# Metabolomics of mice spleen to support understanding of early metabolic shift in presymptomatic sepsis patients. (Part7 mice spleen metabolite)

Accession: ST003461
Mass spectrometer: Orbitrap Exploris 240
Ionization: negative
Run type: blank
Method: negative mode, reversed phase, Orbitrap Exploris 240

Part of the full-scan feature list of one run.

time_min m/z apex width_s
7.04 302.874 2.7e4 50
7.05 324.007 6.6e4 3
7.05 387.941 4.1e4 4
7.05 257.906 3.9e4 41
7.05 241.054 2.9e4 3
7.05 608.735 2.7e4 45
7.05 657.750 2.7e4 19
7.05 480.793 2.4e4 19
7.06 223.901 8.7e4 19
7.06 334.036 5.6e4 3
7.06 219.951 4.5e4 5
7.06 134.875 2.7e4 12
7.06 173.876 2.6e4 6
7.06 593.796 2.5e4 7
7.06 203.074 2.4e4 15
7.06 280.869 2.3e4 7
7.07 191.860 5.2e4 44
7.07 514.324 4.0e4 3
7.08 182.989 7.1e4 9
7.08 285.080 7.1e4 3
7.08 611.717 3.4e4 28
7.08 121.913 2.6e4 27
7.08 276.874 2.4e4 7
7.09 214.926 3.0e4 61
7.09 488.779 2.5e4 11
7.09 285.945 2.5e4 7
7.09 222.985 2.4e4 5
7.10 230.986 9.5e4 3
7.10 261.135 9.5e4 3
7.10 227.092 7.3e4 3
7.10 250.884 6.3e4 32
7.10 206.855 5.2e4 43
7.10 191.932 4.1e4 29
7.10 530.792 4.0e4 23
7.10 129.056 2.4e4 39
7.10 592.763 2.4e4 3
7.12 394.904 5.0e4 15
7.12 181.853 2.9e4 26
7.12 298.835 2.8e4 9
7.12 208.851 2.3e4 11
7.13 102.934 6.3e4 15
7.13 155.897 5.0e4 25
7.13 267.934 2.3e4 25
7.15 339.807 5.8e4 60
7.15 556.720 4.5e4 172
7.15 690.694 3.3e4 22
7.15 213.015 2.8e4 7
7.15 222.902 2.6e4 23
7.15 105.017 2.5e4 27
7.15 604.793 2.5e4 11
7.15 212.864 2.5e4 58
7.16 220.896 6.3e4 59
7.16 256.867 4.0e4 6
7.17 180.879 3.3e4 58
7.17 190.933 3.2e4 9
7.18 209.923 4.0e4 6
7.18 158.939 2.8e4 34
7.18 273.882 2.6e4 9
7.19 519.778 2.6e4 39
7.19 181.907 2.3e4 9
7.20 94.917 3.0e4 57
7.20 157.863 2.9e4 12
7.20 176.979 2.6e4 8
7.20 660.824 2.3e4 4
7.23 468.816 2.7e4 5
7.23 165.933 2.7e4 17
7.23 669.749 2.4e4 13
7.23 294.841 2.3e4 15
7.24 211.098 9.6e4 4
7.24 102.933 4.7e4 7
7.24 172.894 4.2e4 13
7.24 160.976 3.8e4 56
7.24 204.018 3.1e4 33
7.24 111.020 2.5e4 17
7.25 294.982 4.5e4 4
7.26 223.901 5.9e4 8
7.26 165.894 3.3e4 12
7.26 176.909 3.1e4 18
7.27 301.931 5.8e4 3
7.27 446.832 2.6e4 11
7.28 299.096 7.4e4 3
7.28 125.097 6.6e4 3
7.28 311.962 5.9e4 4
7.28 321.991 5.9e4 3
7.28 102.957 4.3e4 46
7.28 355.010 3.7e4 3
7.28 395.893 2.4e4 5
7.29 329.927 1.0e5 3
7.29 332.020 8.8e4 3
7.29 223.028 7.5e4 3
7.29 230.986 3.5e4 5
7.29 344.979 3.5e4 3
7.31 103.977 2.5e4 31
7.33 327.994 9.6e4 3
7.33 362.031 6.6e4 3
7.33 329.991 6.0e4 3
7.33 340.019 6.0e4 3
7.33 255.070 4.0e4 3
7.33 277.908 3.3e4 3
7.34 152.978 5.2e4 28
